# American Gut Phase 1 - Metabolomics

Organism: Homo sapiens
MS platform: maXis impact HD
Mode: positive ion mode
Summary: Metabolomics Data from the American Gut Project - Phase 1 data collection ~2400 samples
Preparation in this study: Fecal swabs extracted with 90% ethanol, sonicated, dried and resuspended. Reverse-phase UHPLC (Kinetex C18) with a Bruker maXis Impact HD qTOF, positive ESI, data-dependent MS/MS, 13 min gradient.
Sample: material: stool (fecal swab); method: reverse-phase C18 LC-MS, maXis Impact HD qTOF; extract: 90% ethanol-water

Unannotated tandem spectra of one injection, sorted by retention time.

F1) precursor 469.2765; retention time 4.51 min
strong (>30%): 381.189 467.260 469.278
medium (5-30%): 93.067 119.084 123.117 131.082 145.105 159.085 159.115 163.146 165.060 182.058 184.131 187.150 189.163 197.882 201.160 213.160 235.132 259.178 306.265 315.157 334.143 348.288 366.270 380.254 382.198 408.324 415.255 426.994 434.275 436.166 451.307 466.320 467.236

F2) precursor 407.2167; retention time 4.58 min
strong (>30%): 407.222
medium (5-30%): 85.066 107.085 130.000 205.077 238.149 249.200 263.068 264.100 281.089 282.088 300.185 355.248 368.224 369.255 390.153 398.757 405.301
weak (<5%): 95.083 125.092 135.119 148.122 155.068 199.093 202.165 206.081 210.158 215.086 225.134 305.085 369.298 370.199 387.152 391.373 392.030 405.212

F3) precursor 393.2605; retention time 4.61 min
strong (>30%): 393.262
medium (5-30%): 126.090 218.153 257.122 278.782 359.215 373.975 378.304 391.241
weak (<5%): 93.067 133.105 156.145 166.085 185.151 194.125 195.126 203.116 211.136 213.124 221.150 230.104 243.083 245.024 249.061 274.203 310.146 313.211 317.249 333.201 355.257 356.267 360.001 369.955 371.969 375.301 391.304

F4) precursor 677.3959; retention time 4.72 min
strong (>30%): 677.394
medium (5-30%): 101.059 122.073 123.079 124.085 133.082 136.084 157.097 157.122 162.095 187.154 209.123 213.971 217.093 221.134 224.083 227.120 243.089 252.107 253.111 254.118 259.214 281.054 283.126 299.112 335.151 375.227 393.258 395.279 435.228 439.194 447.125 463.249 659.416 674.475 675.387

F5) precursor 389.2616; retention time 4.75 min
strong (>30%): 323.236 369.242 387.251
medium (5-30%): 97.064 109.065 133.099 145.100 159.117 173.131 177.127 197.130 199.145 324.242 333.222 351.232 352.234 370.245 389.263
weak (<5%): 123.080 157.101 161.093 173.098 183.118 211.146 305.224 311.200 334.222 371.247

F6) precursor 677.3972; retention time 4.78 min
strong (>30%): 677.393
medium (5-30%): 110.071 122.071 123.079 124.085 131.075 139.095 149.078 171.114 186.120 221.138 239.237 249.178 253.110 255.106 265.110 274.117 275.067 281.105 283.032 283.119 299.110 333.211 378.159 386.339 405.229 455.738 577.316 658.377 675.388
weak (<5%): 167.094 369.251 381.205 422.126 517.988 616.278

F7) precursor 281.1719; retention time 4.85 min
strong (>30%): 281.170
medium (5-30%): 131.087 151.110 219.172 263.159 265.177
weak (<5%): 84.082 133.031 133.065 133.986 135.040 147.114 148.123 150.027 152.056 157.100 163.009 164.160 176.120 195.078 216.150 238.772 247.177 261.107 270.141 279.236

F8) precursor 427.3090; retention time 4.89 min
strong (>30%): 171.137
medium (5-30%): 172.140 409.280
weak (<5%): 410.281

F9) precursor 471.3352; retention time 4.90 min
strong (>30%): 171.137
medium (5-30%): 172.141 453.307 454.311
weak (<5%): 89.059 133.085

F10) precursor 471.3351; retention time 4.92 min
strong (>30%): 171.137
medium (5-30%): 172.141 453.306
weak (<5%): 454.310

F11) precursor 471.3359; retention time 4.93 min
strong (>30%): 171.137
medium (5-30%): 172.140 453.305 454.310

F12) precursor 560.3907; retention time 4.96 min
strong (>30%): 171.137 558.385
medium (5-30%): 172.140 541.359
weak (<5%): 133.085 542.363

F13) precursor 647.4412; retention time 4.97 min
strong (>30%): 171.137
medium (5-30%): 89.059 133.085 172.141 629.410 630.412 647.441

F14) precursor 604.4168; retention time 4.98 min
strong (>30%): 171.137 602.411
medium (5-30%): 89.059 133.085 172.141 585.385

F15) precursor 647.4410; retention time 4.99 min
strong (>30%): 171.137
medium (5-30%): 89.059 133.085 172.141 629.411 630.415 647.440

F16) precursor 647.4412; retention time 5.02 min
strong (>30%): 171.137
medium (5-30%): 89.059 133.086 172.141 629.411 647.442
weak (<5%): 630.414

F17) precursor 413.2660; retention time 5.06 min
strong (>30%): 413.265
medium (5-30%): 171.139
weak (<5%): 80.058 89.058 116.062 124.079 133.085 135.081 149.134 161.134 172.142 196.132 205.111 218.199 294.241 323.112 331.392 333.407 342.846 351.172 351.199 353.131 355.269 374.273 375.275 376.295 379.176 394.290 394.770 395.293 397.310 410.727 410.769 411.197 411.236 411.291

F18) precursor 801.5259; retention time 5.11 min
strong (>30%): 411.250
medium (5-30%): 412.254 413.265 414.267
weak (<5%): 391.286 799.515

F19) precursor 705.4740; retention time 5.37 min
strong (>30%): 357.279
medium (5-30%): 149.132 215.180 337.252 339.272 355.262 358.281 359.291 373.271 374.280 375.290
weak (<5%): 175.158 195.135 229.197 243.205

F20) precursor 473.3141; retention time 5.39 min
strong (>30%): 137.045 175.144 405.160 473.311
medium (5-30%): 81.071 97.104 107.087 109.099 113.059 119.085 121.037 121.106 123.116 133.102 138.047 139.043 146.104 160.128 176.147 219.218 231.168 233.186 235.169 240.986 266.210 299.256 319.257 387.147 406.167 415.234 415.741 423.121 423.174 428.179 429.190 455.314

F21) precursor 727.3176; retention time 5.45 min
strong (>30%): 725.338 727.322
medium (5-30%): 183.114 225.167 283.212 286.195 345.209 372.142 545.273 605.294 607.277 665.294 665.332 666.321 667.300 668.298 724.434
weak (<5%): 89.058 96.087 117.071 118.070 159.112 188.099 197.132 199.108 226.165 285.183 323.253 377.262 378.271 437.242 452.761 546.275 547.248 608.279 666.266

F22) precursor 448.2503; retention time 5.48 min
strong (>30%): 448.254
medium (5-30%): 80.052 81.069 83.083 114.052 116.070 117.074 122.986 123.119 142.082 158.026 175.147 245.947 249.184 263.199 277.002 280.261 284.953 309.231 309.664 311.259 341.278 365.144 374.702 381.104 383.103 401.160 402.248 403.136 419.175 419.235 421.055 426.141 431.318 437.175 443.825

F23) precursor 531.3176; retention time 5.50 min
strong (>30%): 153.039 531.318
weak (<5%): 81.072 95.084 103.037 113.061 136.014 152.053 154.045 199.108 213.165 233.189 353.230 378.165 415.234 453.260 453.289 471.297 513.316 528.268 528.313 529.281 529.335

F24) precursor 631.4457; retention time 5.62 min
strong (>30%): 199.169
medium (5-30%): 89.059 200.172 613.417 631.444
weak (<5%): 133.085

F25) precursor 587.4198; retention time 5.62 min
strong (>30%): 199.169
medium (5-30%): 200.172 569.389 587.419
weak (<5%): 133.085

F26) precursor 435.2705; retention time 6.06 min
strong (>30%): 158.080 160.095 195.063 306.177 347.183 348.187 433.331 435.274
medium (5-30%): 81.066 114.090 130.086 132.101 139.048 142.122 151.072 161.132 182.053 251.129 254.150 255.211 266.158 273.224 274.228 307.148 317.169 319.192 349.186 356.254 375.254 377.231 415.321 417.262 418.290 419.283 433.248 433.298

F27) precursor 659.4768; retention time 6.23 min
strong (>30%): 227.200
medium (5-30%): 89.059 133.085 228.204 641.448 659.479

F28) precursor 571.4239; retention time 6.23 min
strong (>30%): 227.200
medium (5-30%): 228.204 553.395 571.423
weak (<5%): 89.059 133.084

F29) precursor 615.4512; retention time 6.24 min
strong (>30%): 227.200
medium (5-30%): 133.085 228.204 597.422 598.425 615.451
weak (<5%): 89.059

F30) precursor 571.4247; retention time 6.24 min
strong (>30%): 227.200
medium (5-30%): 228.203 553.395 571.424
weak (<5%): 133.085

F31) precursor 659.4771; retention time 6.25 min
strong (>30%): 227.200
medium (5-30%): 89.059 133.085 228.203 641.449 659.478

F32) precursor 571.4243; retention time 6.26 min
strong (>30%): 227.200
medium (5-30%): 228.203 553.396 571.425
weak (<5%): 133.085 554.398

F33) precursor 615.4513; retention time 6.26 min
strong (>30%): 227.200
medium (5-30%): 133.085 228.203 597.421 615.452
weak (<5%): 89.059

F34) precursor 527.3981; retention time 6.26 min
strong (>30%): 227.200
medium (5-30%): 228.203 509.369
weak (<5%): 527.398

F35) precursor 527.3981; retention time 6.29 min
strong (>30%): 227.200
medium (5-30%): 228.203 509.368

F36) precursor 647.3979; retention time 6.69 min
strong (>30%): 647.399
medium (5-30%): 285.255 645.415
weak (<5%): 89.059 105.072 117.088 133.084 151.150 156.072 173.133 203.182 227.201 228.198 247.210 261.132 284.270 325.273 329.247 345.277 363.294 405.299 411.251 447.222 465.317 525.343 526.341 571.387 586.372 601.398 629.406 643.399 644.400 644.455 645.344 645.529 645.872

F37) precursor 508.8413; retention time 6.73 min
strong (>30%): 227.201 255.231
medium (5-30%): 89.058 102.068 133.087 228.205 256.233 447.270 465.355 500.837 506.404 507.292
weak (<5%): 95.083 221.134 255.190 263.169 275.092 288.050 295.242 388.261 506.310

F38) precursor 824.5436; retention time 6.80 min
strong (>30%): 824.543
weak (<5%): 255.232 256.235 257.239 595.333 820.590 821.592

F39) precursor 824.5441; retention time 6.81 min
strong (>30%): 824.544
weak (<5%): 255.231 256.234 257.237 595.330 820.582 821.599

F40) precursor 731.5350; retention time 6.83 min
strong (>30%): 255.231
medium (5-30%): 89.059 133.085 256.234 731.535
weak (<5%): 713.505
